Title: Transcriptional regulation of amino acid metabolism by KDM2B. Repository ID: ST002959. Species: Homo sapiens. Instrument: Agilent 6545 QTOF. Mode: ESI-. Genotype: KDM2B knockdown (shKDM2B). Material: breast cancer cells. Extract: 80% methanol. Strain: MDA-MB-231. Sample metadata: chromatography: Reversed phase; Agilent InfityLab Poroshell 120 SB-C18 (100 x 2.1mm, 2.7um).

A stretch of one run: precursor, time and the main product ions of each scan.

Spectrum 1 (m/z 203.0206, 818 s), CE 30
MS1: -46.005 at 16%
* 129.0198|8
* 130.0153|20
* 157.0152|36
* 158.0108|100
* 182.9878|3

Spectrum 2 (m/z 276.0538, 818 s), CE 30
* 129.0198|7
* 130.0165|71
* 131.0122|100
* 143.0364|3
* 144.0313|35
* 145.0283|47
* 192.9876|7
* 231.0515|6
* 232.0474|26
* 233.0428|15
* 236.9968|2
* 244.0282|5
* 257.0496|2
* 258.0446|8
* 259.0390|3
* 276.0555|9

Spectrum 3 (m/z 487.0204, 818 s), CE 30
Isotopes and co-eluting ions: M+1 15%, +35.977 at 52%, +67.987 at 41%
* 73.0277|13
* 75.0438|23
* 266.9879|7
* 302.9872|33
* 310.9926|6
* 316.9817|13
* 320.9967|6
* 322.9912|100
* 323.9959|8
* 342.9972|51
* 358.9902|6
* 363.0042|24
* 366.9788|8
* 386.9855|12

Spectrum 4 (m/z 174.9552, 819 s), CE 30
* 118.9647|8
* 146.9608|100
* 154.9915|3
* 160.9758|7
* 174.9554|15

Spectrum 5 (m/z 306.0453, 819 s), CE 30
* 130.0166|12
* 131.0121|21
* 173.0267|15
* 174.0241|93
* 175.0191|100
* 201.0132|3
* 216.9874|4
* 218.0310|5
* 219.0268|4
* 243.0308|4
* 244.0258|11
* 245.0230|6
* 246.9993|3
* 261.0430|8
* 262.0381|22
* 263.0353|8
* 264.9910|8
* 266.9862|20
* 284.9978|5
* 287.0389|26
* 288.0334|66
* 289.0326|21

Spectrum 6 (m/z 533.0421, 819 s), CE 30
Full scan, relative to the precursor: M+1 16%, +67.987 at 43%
* 117.9838|18
* 302.9837|22
* 308.9944|64
* 310.6807|15
* 322.9915|30
* 329.0053|72
* 340.9874|36
* 349.0099|100
* 360.9921|18
* 368.9807|65
* 388.9861|40
* 408.9951|19
* 452.9863|20
* 487.1286|17
* 492.9834|22

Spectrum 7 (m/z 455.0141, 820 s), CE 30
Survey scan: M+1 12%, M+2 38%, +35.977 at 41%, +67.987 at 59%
* 112.9848|8
* 170.9857|8
* 192.0448|8
* 192.9873|8
* 228.9638|8
* 290.9852|76
* 304.9844|21
* 306.9796|10
* 310.9916|100
* 328.9814|20
* 331.0008|59
* 334.9823|12
* 336.8979|8
* 354.9854|27
* 357.3507|8
* 374.9893|33
* 394.9998|17
* 414.9914|18
* 434.9952|17

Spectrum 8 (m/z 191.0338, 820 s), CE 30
* 58.9932|21
* 87.9238|4
* 102.9473|100
* 103.9190|5
* 105.0155|7
* 111.0075|5
* 129.0198|3
* 130.0152|12
* 131.0123|3
* 142.9910|4
* 145.0102|3
* 146.9374|34
* 170.9857|8
* 174.0221|3

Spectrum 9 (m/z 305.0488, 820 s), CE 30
* 129.0198|5
* 130.0154|18
* 131.0118|12
* 145.0284|3
* 154.9915|3
* 173.0270|41
* 174.0241|100
* 175.0190|42
* 216.9904|5
* 218.0310|3
* 220.9830|5
* 243.0297|9
* 244.0262|11
* 244.9828|14
* 260.0464|3
* 261.0438|13
* 262.0389|15
* 264.9871|16
* 284.9989|10
* 286.0416|11
* 287.0392|49
* 288.0335|38

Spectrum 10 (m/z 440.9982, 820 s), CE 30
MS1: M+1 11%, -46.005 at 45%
* 68.8862|9
* 101.1115|6
* 108.0611|7
* 125.1543|7
* 174.8744|7
* 213.7617|7
* 221.8643|7
* 266.9838|11
* 316.9803|100
* 317.9851|11
* 336.9894|38
* 340.9874|27
* 352.9828|8
* 360.9856|9
* 380.9977|9
* 400.9868|14

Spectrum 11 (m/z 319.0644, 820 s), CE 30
* 131.0123|23
* 173.0270|49
* 174.0220|100
* 175.0193|45
* 187.0431|27
* 188.0402|53
* 189.0363|26
* 204.9881|17
* 214.9942|34
* 232.9822|50
* 234.9989|22
* 238.9923|26
* 245.0266|16
* 254.9864|34
* 258.9995|30
* 270.9797|21
* 278.9851|90
* 287.0395|43
* 288.0338|38
* 298.9966|81
* 301.0522|71
* 302.0496|60

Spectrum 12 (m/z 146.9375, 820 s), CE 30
* 58.0266|82
* 58.8023|84
* 61.7738|100
* 89.2668|92
* 98.4561|90
* 109.7121|86
* 113.2461|100

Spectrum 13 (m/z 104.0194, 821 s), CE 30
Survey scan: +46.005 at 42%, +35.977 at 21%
* 51.5894|70
* 55.5901|72
* 66.5694|72
* 69.3780|73
* 71.0401|77
* 71.9663|100

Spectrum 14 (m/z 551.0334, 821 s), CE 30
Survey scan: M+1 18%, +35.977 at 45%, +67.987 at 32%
* 51.0199|12
* 110.1231|13
* 326.9869|35
* 340.9874|27
* 346.9910|100
* 365.0064|17
* 366.9963|83
* 377.1892|15
* 387.0071|52
* 406.9707|28
* 446.2585|19
* 470.9900|18

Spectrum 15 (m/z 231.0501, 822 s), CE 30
* 86.0092|4
* 87.0051|5
* 99.9243|3
* 101.0209|3
* 115.9193|3
* 144.9225|2
* 181.8195|1
* 182.9855|3
* 187.9392|2
* 190.9915|4
* 200.0194|2
* 210.9992|9
* 214.0376|2
* 231.0513|100

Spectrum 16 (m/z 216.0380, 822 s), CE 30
* 56.0358|1
* 56.9472|1
* 73.8798|1
* 85.0125|2
* 86.0085|10
* 87.0051|4
* 131.0123|1
* 143.0348|2
* 152.9959|1
* 171.0305|6
* 171.1385|7
* 194.2291|1
* 197.0032|1
* 197.1186|2
* 198.0274|2
* 199.0249|7
* 216.0385|100

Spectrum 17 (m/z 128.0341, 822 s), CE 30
* 55.9282|30
* 56.3607|30
* 72.6063|28
* 80.8115|27
* 104.3403|25
* 108.1773|30
* 128.0344|100

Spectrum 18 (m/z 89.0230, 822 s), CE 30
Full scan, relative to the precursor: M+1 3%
* 60.9915|10
* 72.3214|15
* 76.3227|8
* 89.0231|100

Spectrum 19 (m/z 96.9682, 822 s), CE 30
* 78.9574|100
* 79.9563|6

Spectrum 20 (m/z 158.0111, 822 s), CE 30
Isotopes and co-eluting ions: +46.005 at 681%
* 72.9532|3
* 86.9921|5
* 92.9938|4
* 102.9878|6
* 104.0196|2
* 113.0600|5
* 114.0910|2
* 114.9873|11
* 129.0200|10
* 130.0166|98
* 131.0122|100
* 148.0262|3
* 149.0220|3
* 158.0109|17

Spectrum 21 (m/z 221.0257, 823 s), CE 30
* 51.8997|2
* 58.9931|4
* 88.0067|3
* 89.0036|19
* 92.9938|5
* 96.1190|2
* 113.0008|5
* 130.0152|5
* 131.0122|22
* 137.0202|3
* 145.0284|8
* 154.9919|13
* 174.0221|33
* 175.0191|100
* 176.0184|7
* 177.0932|3
* 180.9899|3
* 184.8783|4
* 185.8742|7
* 190.0188|4
* 191.0140|7
* 203.0148|5

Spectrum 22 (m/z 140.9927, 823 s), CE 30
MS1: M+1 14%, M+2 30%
* 60.3701|67
* 71.7398|100
* 77.5264|73
* 84.7662|66
* 85.4146|63
* 100.8334|80
* 108.4082|77
* 121.8800|73
* 131.7522|78

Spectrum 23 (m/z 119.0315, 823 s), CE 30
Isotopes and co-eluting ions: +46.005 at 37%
* 70.0065|100
* 71.1447|20
* 74.7886|18
* 91.3521|21
* 95.2040|21
* 97.7226|22
* 99.6681|18

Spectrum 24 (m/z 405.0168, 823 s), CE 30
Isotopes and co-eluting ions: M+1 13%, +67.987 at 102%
* 240.9882|23
* 254.9865|46
* 260.9954|84
* 278.9842|30
* 281.0014|100
* 304.9844|20
* 316.9871|19
* 320.9803|18
* 324.9939|41
* 344.9758|25
* 364.8741|15
* 364.9816|84
* 384.9930|15

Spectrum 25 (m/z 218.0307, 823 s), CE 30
* 70.8842|1
* 86.0084|3
* 87.0050|7
* 130.0166|1
* 131.0123|1
* 144.0314|1
* 145.0284|1
* 172.0271|5
* 173.0247|5
* 199.0250|1
* 200.0193|3
* 201.0159|1
* 218.0310|100

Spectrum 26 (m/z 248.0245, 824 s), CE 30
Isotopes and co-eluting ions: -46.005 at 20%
* 102.0036|7
* 103.0007|12
* 112.9848|8
* 130.0152|13
* 131.0119|17
* 156.0123|8
* 157.0096|6
* 173.0269|15
* 174.0241|89
* 175.0191|51
* 176.9971|7
* 201.0215|22
* 202.0195|100
* 203.0143|58
* 217.0358|22
* 218.0304|71
* 219.0260|43
* 220.0295|15
* 221.0266|10
* 226.9918|14
* 228.9901|19
* 231.0515|7

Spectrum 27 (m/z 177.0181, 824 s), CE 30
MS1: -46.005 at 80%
* 92.9946|100
* 113.0007|74
* 130.0152|13
* 131.0136|53
* 132.0118|67
* 177.0172|43

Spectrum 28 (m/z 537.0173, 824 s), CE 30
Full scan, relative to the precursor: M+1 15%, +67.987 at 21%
* 60.0846|8
* 72.9538|9
* 155.1380|8
* 325.2219|11
* 333.0196|14
* 352.9818|100
* 370.9923|10
* 372.9919|91
* 392.9964|48
* 393.9965|10
* 413.0019|15
* 436.9812|12

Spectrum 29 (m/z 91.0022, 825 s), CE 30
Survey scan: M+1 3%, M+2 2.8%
* 57.3904|57
* 64.9873|65
* 71.2718|100
* 71.4582|52

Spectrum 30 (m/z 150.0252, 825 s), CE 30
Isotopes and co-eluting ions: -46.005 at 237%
* 55.9849|5
* 72.9508|5
* 102.9423|4
* 104.0196|51
* 105.0158|100
* 130.0166|32
* 131.0122|52
* 150.0226|5

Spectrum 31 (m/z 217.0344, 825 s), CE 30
* 85.0125|1
* 86.0084|5
* 87.0050|6
* 131.0123|1
* 143.0348|1
* 144.0314|2
* 171.0302|3
* 172.0273|6
* 176.9948|1
* 199.0223|2
* 200.0195|3
* 217.0329|100

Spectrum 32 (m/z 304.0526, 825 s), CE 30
* 129.0198|9
* 130.0163|19
* 131.0123|8
* 145.0284|6
* 154.9915|7
* 172.0296|13
* 173.0271|83
* 174.0243|100
* 175.0193|13
* 216.9904|12
* 220.9830|5
* 243.0272|7
* 244.0257|6
* 244.9830|18
* 254.9864|5
* 260.0464|8
* 261.0436|15
* 264.9865|25
* 282.9824|17
* 284.9979|16
* 286.0414|52
* 287.0390|68

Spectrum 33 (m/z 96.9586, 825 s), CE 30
* 78.9574|78
* 79.9556|4
* 96.9584|100

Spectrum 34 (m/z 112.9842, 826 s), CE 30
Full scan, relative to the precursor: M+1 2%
* 68.9943|100
* 70.9476|7
* 112.9837|4

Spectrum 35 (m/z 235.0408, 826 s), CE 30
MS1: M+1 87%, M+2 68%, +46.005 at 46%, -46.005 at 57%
* 89.0034|6
* 102.0036|19
* 102.9997|100
* 104.0196|8
* 105.0158|8
* 131.0123|8
* 150.9999|7
* 158.0108|9
* 159.0084|13
* 170.9857|5
* 174.0221|13
* 175.0193|4
* 176.0827|4
* 188.0393|19
* 189.0360|34
* 191.1067|12
* 194.9861|18
* 214.9940|35
* 216.0385|8
* 217.0329|40
* 218.0309|50
* 235.0434|12

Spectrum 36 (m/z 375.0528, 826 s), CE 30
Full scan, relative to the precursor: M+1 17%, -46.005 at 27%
* 96.9908|24
* 105.0168|7
* 152.9833|7
* 155.0132|40
* 175.0192|41
* 231.0108|47
* 246.9993|6
* 248.9960|8
* 251.0207|9
* 266.9879|13
* 268.9853|9
* 274.9924|8
* 294.9820|23
* 309.0400|78
* 310.0428|8
* 311.0342|9
* 314.9840|34
* 329.0484|100
* 334.9881|29
* 354.9786|52
* 357.0433|15
* 358.0373|10

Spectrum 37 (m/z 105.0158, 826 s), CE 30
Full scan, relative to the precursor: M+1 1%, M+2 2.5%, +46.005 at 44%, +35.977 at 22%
* 66.8096|45
* 70.9765|100
* 76.5192|43
* 85.7918|50
* 94.9236|44

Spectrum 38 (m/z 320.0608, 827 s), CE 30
* 130.0166|33
* 131.0123|43
* 174.0245|90
* 175.0189|88
* 188.0394|43
* 189.0357|60
* 214.9942|21
* 216.9904|18
* 232.9857|28
* 240.9917|22
* 252.9900|20
* 254.9864|40
* 258.9995|23
* 260.9956|36
* 276.0550|20
* 278.9842|46
* 281.0016|23
* 288.0338|27
* 298.9917|26
* 301.0521|33
* 302.0491|100
* 303.0487|25

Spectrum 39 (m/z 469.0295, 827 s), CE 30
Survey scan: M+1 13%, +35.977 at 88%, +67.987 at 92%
* 69.9510|48
* 96.9212|9
* 102.8848|10
* 130.0560|11
* 186.9970|10
* 274.7287|10
* 278.9886|30
* 284.9979|45
* 298.9917|20
* 305.0039|100
* 316.9871|13
* 325.0109|58
* 342.9850|11
* 344.9758|42
* 348.9912|13
* 364.9865|21
* 368.9874|22
* 388.9861|26
* 408.9872|29
* 428.9913|18
* 448.9893|11

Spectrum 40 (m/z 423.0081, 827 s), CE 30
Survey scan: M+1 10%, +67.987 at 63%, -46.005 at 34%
* 69.9077|63
* 215.0391|9
* 278.9836|66
* 292.9885|11
* 298.9911|100
* 316.9817|27
* 318.9986|17
* 342.9813|44
* 362.9910|32
* 382.9947|13
* 402.9820|16

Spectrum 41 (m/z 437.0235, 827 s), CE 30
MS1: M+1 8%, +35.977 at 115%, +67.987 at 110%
* 95.8781|12
* 141.0661|15
* 216.9904|13
* 266.9879|49
* 272.9963|68
* 286.9934|24
* 290.9867|30
* 293.0024|100
* 296.9816|15
* 313.0103|37
* 316.9871|22
* 326.6731|19
* 330.9998|14
* 332.9792|32
* 336.9918|38
* 348.9912|20
* 356.9793|46
* 376.9808|69
* 396.9955|47
* 416.9952|39

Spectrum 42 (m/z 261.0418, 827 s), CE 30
* 129.0198|27
* 130.0166|100
* 131.0122|62
* 216.0386|2
* 217.0328|16
* 218.0310|25
* 219.0272|4
* 243.0307|8
* 244.0255|9
* 261.0396|10

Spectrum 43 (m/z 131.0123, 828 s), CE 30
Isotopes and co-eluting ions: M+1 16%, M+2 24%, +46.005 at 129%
* 69.7136|100
* 71.0225|12
* 97.2333|13
* 104.7947|13
* 119.5230|17
* 124.0815|12
* 126.3312|11
* 129.4127|12
* 131.0123|14

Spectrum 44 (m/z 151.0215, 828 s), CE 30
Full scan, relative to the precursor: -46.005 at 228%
* 65.0723|4
* 104.0196|13
* 105.0157|100
* 130.0152|10
* 131.0121|41

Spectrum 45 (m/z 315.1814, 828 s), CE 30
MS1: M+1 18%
* 81.0331|4
* 83.0488|100
* 84.0520|3
* 101.0594|5
* 112.9837|3
* 127.0385|15
* 145.0500|27
* 173.0809|2
* 187.1329|73
* 188.1373|4
* 201.1132|5
* 228.9901|3
* 253.1807|7
* 255.0057|2
* 266.9879|5
* 294.9780|9
* 297.1713|11
* 315.1802|71

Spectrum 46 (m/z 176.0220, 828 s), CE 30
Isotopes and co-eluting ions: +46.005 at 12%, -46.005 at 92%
* 78.9574|3
* 80.0344|2
* 92.9945|14
* 95.9431|3
* 101.0094|3
* 105.0281|2
* 113.0009|15
* 118.9648|11
* 130.0166|7
* 131.0137|10
* 132.9799|3
* 146.9608|100
* 147.9647|8
* 148.9651|3
* 154.9915|5
* 160.9758|7
* 176.0206|7

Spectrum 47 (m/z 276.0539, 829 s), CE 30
* 129.0196|8
* 130.0165|71
* 131.0122|100
* 143.0348|3
* 144.0313|34
* 145.0283|48
* 192.9895|6
* 231.0511|5
* 232.0473|27
* 233.0429|16
* 244.0290|4
* 245.0230|2
* 254.9864|2
* 257.0457|3
* 258.0451|8
* 259.0381|4
* 276.0554|8

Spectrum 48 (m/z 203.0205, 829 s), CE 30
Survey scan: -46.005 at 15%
* 129.0198|7
* 130.0166|19
* 157.0152|35
* 158.0108|100
* 174.0244|2
* 182.9852|2

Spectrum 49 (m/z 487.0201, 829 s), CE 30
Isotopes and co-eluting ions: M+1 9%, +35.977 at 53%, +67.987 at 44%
* 59.0056|7
* 112.9837|7
* 148.1766|6
* 160.9739|7
* 220.9861|7
* 244.2427|7
* 266.9838|10
* 302.9893|33
* 316.9817|22
* 322.9908|100
* 342.9982|62
* 346.9840|7
* 358.9966|7
* 363.0107|18
* 366.9788|16
* 386.9927|20
* 391.1270|7
* 406.9940|22
* 426.9841|16
* 467.0017|8

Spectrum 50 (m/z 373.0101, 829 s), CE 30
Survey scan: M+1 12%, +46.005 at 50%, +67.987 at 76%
* 70.0593|30
* 216.9904|16
* 228.9901|32
* 236.9968|12
* 246.9993|18
* 248.9956|90
* 264.9883|10
* 266.9860|65
* 269.0020|41
* 284.9979|12
* 286.9934|24
* 288.9914|13
* 292.9838|26
* 304.9844|38
* 312.9893|35
* 328.0439|17
* 329.0436|15
* 332.9758|100
* 352.9788|64
* 367.1589|12

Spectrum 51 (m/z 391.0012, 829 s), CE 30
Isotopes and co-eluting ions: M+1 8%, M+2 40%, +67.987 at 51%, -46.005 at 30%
* 60.0550|10
* 72.9544|14
* 156.9741|8
* 190.8489|8
* 193.0102|8
* 218.1227|8
* 254.9865|10
* 264.9923|15
* 266.9875|100
* 282.9779|13
* 286.9930|59
* 290.9867|11
* 304.9844|23
* 310.9978|15
* 322.9915|14
* 330.9827|34
* 350.9853|39
* 370.9923|32
* 388.0419|8

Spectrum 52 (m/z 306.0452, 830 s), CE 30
* 71.0549|4
* 129.0198|3
* 130.0164|15
* 131.0121|22
* 173.0269|14
* 174.0242|82
* 175.0192|100
* 218.0310|5
* 243.0308|5
* 244.0294|12
* 245.0230|6
* 246.9993|4
* 261.0436|4
* 262.0388|16
* 263.0339|9
* 264.9882|6
* 266.9867|19
* 284.9978|4
* 287.0393|24
* 288.0335|64
* 289.0333|23
* 306.0481|3

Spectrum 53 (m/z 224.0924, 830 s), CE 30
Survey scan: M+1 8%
* 64.8959|1
* 92.9947|1
* 171.0451|1
* 185.0024|1
* 194.0829|2
* 204.9878|6
* 222.0774|3
* 224.0939|100

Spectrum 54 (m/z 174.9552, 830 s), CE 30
* 118.9647|9
* 146.9593|100
* 154.9915|3
* 160.9752|8
* 174.9556|13

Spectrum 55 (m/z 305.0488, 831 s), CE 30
* 129.0198|3
* 130.0166|16
* 131.0119|10
* 154.9915|3
* 173.0266|38
* 174.0241|100
* 175.0190|47
* 181.0084|3
* 201.0159|3
* 216.9904|6
* 218.0310|4
* 220.9830|5
* 243.0308|8
* 244.0262|10
* 244.9821|14
* 261.0425|11
* 262.0378|14
* 264.9903|16
* 284.9958|9
* 286.0410|9
* 287.0391|53
* 288.0335|44

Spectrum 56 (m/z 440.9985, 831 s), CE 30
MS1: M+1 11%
* 120.1289|6
* 135.8262|6
* 266.9879|14
* 314.9841|7
* 316.9805|100
* 317.9904|7
* 332.9966|8
* 336.9911|35
* 340.9874|17
* 352.9828|6
* 356.9985|6
* 360.9856|7
* 380.9836|12
* 396.1191|7
* 400.9792|13
* 420.9894|14

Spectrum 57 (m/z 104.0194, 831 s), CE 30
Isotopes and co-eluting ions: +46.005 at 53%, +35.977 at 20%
* 51.2258|20
* 69.8568|100
* 72.7232|21
* 76.3765|21
* 83.6485|20
* 90.3900|22
* 97.7226|41
* 101.4063|19

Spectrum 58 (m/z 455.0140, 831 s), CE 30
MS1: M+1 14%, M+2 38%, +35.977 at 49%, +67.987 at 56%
* 71.9541|12
* 142.9910|11
* 192.9899|11
* 202.0008|11
* 290.9856|77
* 304.9844|30
* 310.9918|100
* 328.9870|22
* 331.0005|76
* 354.9790|22
* 374.9893|45
* 394.9849|38
* 399.7406|11
* 414.9914|33

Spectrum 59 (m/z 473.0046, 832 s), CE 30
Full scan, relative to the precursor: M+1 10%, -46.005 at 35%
* 64.0120|7
* 71.9715|8
* 130.8489|7
* 159.9827|7
* 164.9977|7
* 324.9883|11
* 326.9869|8
* 328.9799|100
* 329.9854|9
* 333.0715|7
* 348.9904|65
* 352.9891|14
* 364.9799|12
* 368.9942|11
* 372.9862|23
* 392.9825|26
* 412.9860|27
* 432.9970|10
* 452.9954|10

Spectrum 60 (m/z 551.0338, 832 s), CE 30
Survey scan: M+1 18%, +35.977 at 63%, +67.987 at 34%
* 248.9960|14
* 326.9869|33
* 340.9874|29
* 346.9888|88
* 366.9986|100
* 387.0081|84
* 450.9993|15
* 463.5557|16
* 490.9961|22

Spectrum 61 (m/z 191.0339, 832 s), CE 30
* 58.9932|20
* 87.9238|5
* 102.9472|100
* 103.9190|5
* 105.0158|5
* 111.0079|6
* 127.0168|3
* 129.0198|3
* 130.0154|10
* 131.0123|3
* 133.0105|3
* 146.9374|31
* 170.9857|9
* 174.0243|3

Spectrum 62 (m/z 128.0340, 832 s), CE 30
* 50.8705|37
* 57.5702|34
* 58.8511|33
* 70.6341|100
* 128.0344|85

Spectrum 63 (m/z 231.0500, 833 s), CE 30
* 86.0083|7
* 87.0051|4
* 96.0662|1
* 99.9243|3
* 100.0248|3
* 101.0209|2
* 102.0036|2
* 115.9193|3
* 116.9273|2
* 130.0152|1
* 144.9225|2
* 171.0048|1
* 182.9855|3
* 190.9915|3
* 210.9992|6
* 231.0515|100
